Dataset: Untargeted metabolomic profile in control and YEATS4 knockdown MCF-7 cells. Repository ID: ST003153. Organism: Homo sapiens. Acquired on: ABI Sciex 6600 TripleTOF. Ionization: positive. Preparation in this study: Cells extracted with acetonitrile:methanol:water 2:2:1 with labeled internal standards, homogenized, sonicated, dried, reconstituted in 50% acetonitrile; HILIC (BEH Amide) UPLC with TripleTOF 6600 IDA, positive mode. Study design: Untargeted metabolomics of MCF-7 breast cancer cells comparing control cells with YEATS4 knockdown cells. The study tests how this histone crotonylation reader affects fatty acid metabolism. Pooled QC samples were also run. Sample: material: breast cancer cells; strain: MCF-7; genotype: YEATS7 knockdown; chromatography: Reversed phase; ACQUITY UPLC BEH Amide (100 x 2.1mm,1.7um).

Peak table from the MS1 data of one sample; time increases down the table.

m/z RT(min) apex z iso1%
250.998 0.36 2.9e4 - -
694.169 0.36 1.9e4 - -
431.154 0.42 3.1e4 1 24
251.021 0.43 1.4e4 - -
383.147 0.44 1.7e4 1 22
136.079 0.45 3.7e4 1 6
307.199 0.47 1.9e4 - -
663.547 0.49 1.9e5 1 38
680.575 0.49 1.7e4 1 45
376.276 0.54 2.2e7 1 24
393.303 0.54 2.1e7 1 23
752.548 0.54 2.8e5 1 24
398.259 0.54 1.7e5 - -
774.530 0.54 5.8e4 - -
448.311 0.54 3.6e4 - -
392.101 0.54 3.3e4 - -
226.188 0.54 2.8e4 - -
431.282 0.54 2.5e4 - -
375.267 0.54 2.0e4 - -
244.199 0.54 1.8e4 - -
275.186 0.54 1.5e4 - -
511.335 0.54 1.4e4 1 37
282.292 0.55 5.3e5 1 18
310.324 0.55 2.1e4 - -
421.333 0.55 1.9e4 1 31
414.338 0.55 1.4e4 - -
280.274 0.56 7.9e4 1 26
458.366 0.56 6.3e4 1 28
401.359 0.56 2.3e4 1 31
352.335 0.56 1.5e4 1 27
355.077 0.57 8.5e4 - -
336.339 0.57 7.8e4 1 26
477.362 0.57 5.9e4 1 24
200.207 0.57 3.6e4 - -
296.269 0.57 3.4e4 1 8
298.285 0.57 2.8e4 - -
415.230 0.58 8.6e5 1 3
502.393 0.58 1.0e5 - -
272.269 0.58 9.6e4 1 19
286.285 0.58 4.3e4 - -
300.300 0.58 2.2e4 1 20
254.257 0.58 1.8e4 - -
550.288 0.58 1.6e4 - -
228.205 0.59 2.0e5 1 14
432.257 0.59 9.3e4 - -
119.089 0.59 3.6e4 - -
211.176 0.59 3.2e4 - -
193.165 0.59 2.4e4 - -
482.425 0.59 1.8e4 - -
175.154 0.59 1.5e4 1 17
387.198 0.60 1.1e6 1 16
404.222 0.60 1.5e5 - -
884.581 0.60 7.7e4 1 50
868.558 0.60 5.0e4 1 46
105.073 0.60 4.6e4 1 9
889.536 0.60 3.8e4 1 50
267.134 0.60 2.6e4 - -
281.112 0.60 1.5e4 - -
385.290 0.61 9.7e5 1 25
546.423 0.61 1.2e5 - -
361.288 0.61 4.1e4 1 23
171.155 0.61 2.9e4 - -
389.320 0.61 2.3e4 - -
526.452 0.61 1.8e4 - -
363.303 0.62 3.5e4 1 30
365.319 0.62 1.7e4 - -
512.436 0.62 1.5e4 - -
387.304 0.63 6.8e4 1 27
821.570 0.63 6.4e4 1 45
838.596 0.63 5.9e4 1 44
849.544 0.63 3.9e4 1 55
843.551 0.63 2.3e4 1 45
570.481 0.63 1.6e4 - -
339.305 0.64 5.5e5 1 18
590.453 0.64 8.1e4 1 30
337.286 0.64 7.2e4 1 21
313.286 0.64 3.1e4 1 23
155.111 0.64 2.4e4 - -
803.558 0.64 2.4e4 1 51
172.139 0.64 2.1e4 - -
109.104 0.64 1.9e4 - -
793.534 0.64 1.9e4 1 49
325.288 0.64 1.8e4 1 24
810.563 0.64 1.6e4 1 50
316.335 0.66 6.3e5 1 18
311.271 0.66 2.3e5 1 18
202.094 0.66 4.9e4 - -
80.051 0.66 3.8e4 - -
219.121 0.66 1.9e4 1 17
285.254 0.66 1.5e4 - -
634.478 0.67 5.3e4 1 38
437.389 0.67 2.0e4 - -
558.461 0.67 1.8e4 1 49
288.303 0.68 5.0e6 1 15
74.062 0.68 1.5e4 - -
678.509 0.69 4.1e4 1 52
130.069 0.69 1.8e4 1 10
199.150 0.70 3.3e4 - -
433.348 0.70 2.2e4 1 33
341.301 0.70 2.1e4 - -
332.329 0.70 1.9e4 1 29
356.292 0.70 1.4e4 - -
136.066 0.71 4.6e4 - -
312.267 0.72 5.7e4 - -
649.546 0.72 1.9e4 1 46
355.078 0.73 1.5e5 - -
603.560 0.73 1.0e5 1 42
625.545 0.73 2.3e4 1 42
601.543 0.73 2.0e4 - -
599.527 0.73 1.9e4 1 38
623.529 0.73 1.8e4 1 40
597.513 0.73 1.5e4 1 38
577.545 0.75 2.1e5 1 36
575.528 0.75 1.3e5 1 38
547.496 0.75 6.5e4 1 35
344.275 0.75 5.4e4 1 19
372.309 0.75 3.2e4 - -
550.514 0.75 3.0e4 - -
521.478 0.75 3.0e4 - -
573.511 0.75 1.7e4 - -
114.095 0.76 6.5e4 - -
385.288 0.77 1.7e4 - -
288.301 0.79 1.1e6 1 13
316.333 0.79 1.2e5 - -
304.296 0.79 4.0e4 1 20
332.327 0.79 1.9e4 1 27
856.617 0.79 1.7e4 - -
275.290 0.80 3.1e6 1 9
808.621 0.80 4.4e5 1 48
806.604 0.80 2.9e5 1 47
834.636 0.80 1.5e5 1 55
804.587 0.80 1.0e5 1 50
766.571 0.80 6.0e4 1 41
256.273 0.80 4.3e4 - -
273.450 0.80 4.0e4 - -
764.552 0.80 3.5e4 1 55
794.600 0.80 2.5e4 1 60
792.586 0.80 2.5e4 1 45
820.618 0.80 2.1e4 - -
864.678 0.80 1.5e4 1 33
780.585 0.81 3.3e5 1 41
318.313 0.81 3.1e5 1 19
782.601 0.81 2.9e5 1 49
784.617 0.81 2.0e5 1 45
778.571 0.81 9.6e4 1 53
738.536 0.81 3.0e4 1 58
768.581 0.81 2.8e4 1 53
290.280 0.81 2.7e4 1 26
740.552 0.81 1.9e4 1 39
260.268 0.81 1.5e4 - -
796.618 0.81 1.5e4 1 61
736.520 0.81 1.4e4 1 41
786.634 0.82 2.7e5 1 47
754.569 0.82 9.5e4 1 48
772.615 0.82 5.3e4 1 40
752.553 0.82 2.9e4 1 50
770.598 0.82 1.7e4 1 51
758.603 0.83 9.6e5 1 42
756.585 0.83 1.1e5 1 47
246.251 0.83 4.2e4 1 16
745.589 0.83 2.5e4 - -
123.059 0.88 2.7e6 1 5
80.052 0.88 9.9e4 1 5
78.035 0.88 1.9e4 - -
288.300 1.08 2.7e4 1 22
274.286 1.12 1.4e6 1 13
318.312 1.15 2.0e4 1 20
130.090 1.18 2.1e4 1 9
298.109 1.44 1.5e5 1 12
832.621 1.46 7.2e4 1 42
862.669 1.48 2.2e4 - -
250.103 1.53 3.1e4 - -
808.621 1.55 2.1e5 1 40
805.592 1.55 2.5e4 - -
153.070 1.55 1.7e4 - -
806.605 1.56 1.5e5 1 46
244.272 1.57 1.5e4 1 17
834.637 1.58 6.3e4 1 47
804.588 1.58 5.3e4 - -
790.570 1.58 1.4e4 1 45
766.570 1.59 3.7e4 1 44
782.603 1.60 2.3e5 1 41
764.555 1.63 2.1e4 1 55
780.588 1.64 2.4e5 1 43
768.584 1.64 1.8e4 1 41
778.572 1.65 6.3e4 1 47
786.635 1.68 2.4e5 1 43
784.620 1.69 1.7e5 1 42
150.060 1.69 3.6e4 1 10
168.071 1.69 1.8e4 1 11
754.569 1.70 9.3e4 1 45
772.618 1.70 4.6e4 1 46
738.538 1.70 2.3e4 1 48
246.161 1.71 1.4e4 1 15
758.603 1.74 1.7e6 1 41
752.553 1.74 3.5e4 - -
756.586 1.76 2.0e5 1 44
744.586 1.78 1.3e5 1 48
746.600 1.78 1.3e5 1 42
732.587 1.81 2.8e6 1 36
730.572 1.81 2.2e6 1 44
728.552 1.81 3.0e4 1 43
753.555 1.81 1.9e4 - -
718.569 1.83 2.9e5 1 37
716.552 1.85 4.1e4 1 41
704.554 1.87 2.2e6 1 38
702.535 1.88 6.0e4 1 41
726.534 1.88 3.6e4 1 40
692.551 1.89 7.9e4 1 44
690.535 1.89 3.0e4 1 37
688.519 1.90 2.3e4 1 45
304.311 1.90 1.9e4 1 21
678.537 1.93 6.4e5 1 33
676.519 1.93 6.7e4 1 40
700.518 1.94 1.5e4 1 48
226.189 2.02 1.0e5 1 13
244.200 2.02 2.2e4 1 15
884.653 2.03 1.6e4 1 52
832.623 2.06 1.4e5 1 43
830.603 2.06 2.0e4 1 46
415.271 2.06 1.7e4 1 23
808.622 2.07 3.5e5 1 40
862.669 2.07 3.9e4 1 47
167.098 2.07 1.6e4 - -
806.606 2.09 2.2e5 1 43
804.590 2.09 9.3e4 1 43
834.638 2.09 8.8e4 1 46
794.603 2.09 1.5e4 1 47
780.588 2.10 3.5e5 1 44
782.604 2.10 3.4e5 1 39
836.651 2.10 3.5e4 1 40
778.573 2.11 1.0e5 1 43
786.637 2.12 4.0e5 1 42
784.621 2.12 2.6e5 1 38
754.571 2.12 1.3e5 1 42
768.586 2.12 2.2e4 1 43
790.573 2.12 2.1e4 1 57
772.618 2.13 6.3e4 1 47
766.572 2.13 5.7e4 1 43
758.604 2.14 2.1e6 1 40
756.588 2.14 2.2e5 1 44
764.557 2.14 2.9e4 1 46
746.602 2.15 1.4e5 1 42
744.587 2.15 1.4e5 1 41
738.538 2.15 2.8e4 1 47
740.553 2.15 1.7e4 - -
732.586 2.17 2.4e6 1 39
730.572 2.17 1.9e6 1 41
230.256 2.17 1.3e5 1 15
752.553 2.17 3.9e4 1 40
718.567 2.18 2.7e5 1 39
704.555 2.19 2.4e6 1 39
716.553 2.19 4.7e4 1 47
728.551 2.19 2.4e4 1 44
726.535 2.20 5.8e4 1 43
702.537 2.20 5.5e4 1 46
692.551 2.21 8.7e4 1 36
690.534 2.21 3.2e4 1 29
678.537 2.22 7.4e5 1 32
676.519 2.22 6.9e4 1 39
688.520 2.22 4.2e4 1 39
700.519 2.22 3.2e4 1 35
263.095 2.23 1.4e4 - -
252.119 2.27 6.7e4 1 10
339.303 2.28 2.1e4 1 23
230.257 2.30 1.5e5 1 12
331.219 2.37 2.2e5 1 15
353.201 2.37 1.9e4 1 17
428.390 2.38 1.7e4 1 25
426.375 2.39 8.6e4 1 22
400.359 2.44 9.2e4 1 21
263.094 2.44 1.7e4 1 15
398.344 2.47 3.9e4 1 30
136.067 2.50 3.5e6 1 5
119.039 2.50 1.2e5 1 8
109.054 2.51 1.5e4 - -
436.372 2.52 2.6e4 1 28
428.391 2.52 1.7e4 1 28
426.374 2.54 4.9e4 1 30
372.325 2.54 3.8e4 1 26
725.589 2.54 3.1e4 1 45
723.572 2.54 2.2e4 1 48
456.340 2.54 2.0e4 - -
434.357 2.55 1.4e5 1 23
508.395 2.55 2.2e4 1 32
353.200 2.55 1.6e4 1 23
331.220 2.56 3.3e5 1 18
703.606 2.56 1.2e5 1 34
701.590 2.57 7.5e4 1 48
400.358 2.57 6.6e4 1 24
245.086 2.57 1.9e4 1 13
113.038 2.58 1.5e5 1 4
675.572 2.58 7.3e4 1 34
398.340 2.58 2.3e4 1 26
408.340 2.59 8.5e4 1 21
398.344 2.59 4.3e4 1 14
480.364 2.59 3.6e4 1 23
137.051 2.63 4.7e6 1 3
110.038 2.64 4.0e4 - -
372.325 2.64 3.2e4 1 24
273.094 2.64 2.7e4 1 17
159.033 2.65 1.9e5 1 7
295.078 2.65 2.7e4 1 18
544.361 2.65 1.5e4 - -
114.070 2.66 5.1e5 1 4
250.114 2.66 2.0e4 1 13
175.008 2.66 1.7e4 1 13
703.604 2.67 2.4e4 1 43
404.159 2.68 1.2e5 1 20
701.589 2.68 1.5e4 1 37
267.299 2.68 1.4e4 - -
268.116 2.69 9.6e6 1 7
408.340 2.69 4.1e4 1 18
675.571 2.70 1.6e4 1 46
598.410 2.70 1.5e4 1 36
543.209 2.70 1.5e4 1 30
372.093 2.72 3.6e4 1 19
550.409 2.73 6.1e4 1 29
466.347 2.74 2.0e4 1 27
544.362 2.74 2.0e4 1 33
494.345 2.75 1.6e5 1 24
524.393 2.76 2.0e5 1 23
522.378 2.78 9.6e5 1 24
480.329 2.78 3.4e4 1 26
510.374 2.79 4.2e4 1 27
520.361 2.79 3.1e4 1 30
144.085 2.79 2.6e4 - -
158.122 2.79 2.0e4 - -
598.411 2.79 1.9e4 1 32
510.378 2.81 4.1e4 1 27
550.409 2.82 5.6e4 1 28
146.122 2.82 3.8e4 - -
508.360 2.82 2.5e4 1 29
496.362 2.83 1.8e6 1 23
277.128 2.83 1.7e4 1 19
524.392 2.85 1.6e5 1 23
494.346 2.86 3.8e5 1 22
522.378 2.87 9.3e5 1 25
497.365 2.90 3.4e5 - -
468.329 2.91 3.0e5 1 20
110.069 2.94 3.1e5 - -
185.104 2.94 1.0e5 1 9
82.072 2.94 2.4e4 - -
482.345 2.95 1.2e5 1 19
354.160 2.95 3.6e4 1 18
268.116 2.97 1.6e5 - -
502.311 2.97 1.5e4 - -
480.330 2.98 3.1e5 1 20
490.311 2.98 1.7e4 - -
454.314 3.01 1.6e5 1 19
452.297 3.04 5.1e4 1 21
275.154 3.21 4.9e4 1 11
166.093 3.32 2.9e4 - -
295.141 3.32 2.5e4 1 14
137.051 3.39 6.0e5 1 4
291.083 3.39 2.0e5 1 9
559.176 3.39 1.5e5 1 22
260.197 3.39 1.4e5 1 13
269.099 3.39 1.2e5 1 10
307.056 3.39 1.1e5 1 10
327.154 3.40 2.6e4 - -
124.043 3.41 5.0e4 - -
256.975 3.46 2.9e4 1 7
174.045 3.51 9.9e4 1 4
190.019 3.51 1.9e4 1 6
135.034 3.51 1.6e4 - -
152.062 3.52 3.4e5 1 5
325.101 3.52 2.1e4 1 15
207.120 3.53 1.7e4 - -
170.123 3.55 1.4e4 1 10
210.118 3.55 1.4e4 - -
283.126 3.59 2.2e4 - -
265.115 3.60 2.9e4 - -
271.086 3.61 6.8e4 1 9
128.990 3.61 1.7e4 1 4
170.018 3.61 1.6e4 1 6
200.056 3.67 4.3e5 1 7
154.047 3.67 3.9e5 1 6
118.069 3.67 2.3e4 - -
246.181 3.71 2.2e6 1 10
266.149 3.71 3.1e4 1 21
187.103 3.71 2.8e4 1 12
487.200 3.76 2.5e5 1 17
112.054 3.76 1.3e5 1 3
244.103 3.76 1.0e5 1 8
266.086 3.76 3.6e4 1 12
509.180 3.76 1.7e4 1 22
282.060 3.76 1.4e4 - -
173.135 3.79 2.3e4 1 8
244.164 3.87 1.9e4 - -
256.975 3.88 2.0e4 - -
572.162 3.92 1.9e4 - -
120.085 3.93 2.4e6 1 6
166.093 3.93 1.0e6 1 8
103.058 3.93 1.9e5 1 9
369.127 3.93 1.2e5 1 19
264.065 3.93 4.1e4 1 11
149.065 3.93 4.0e4 1 16
131.053 3.93 3.2e4 - -
204.040 3.93 3.1e4 - -
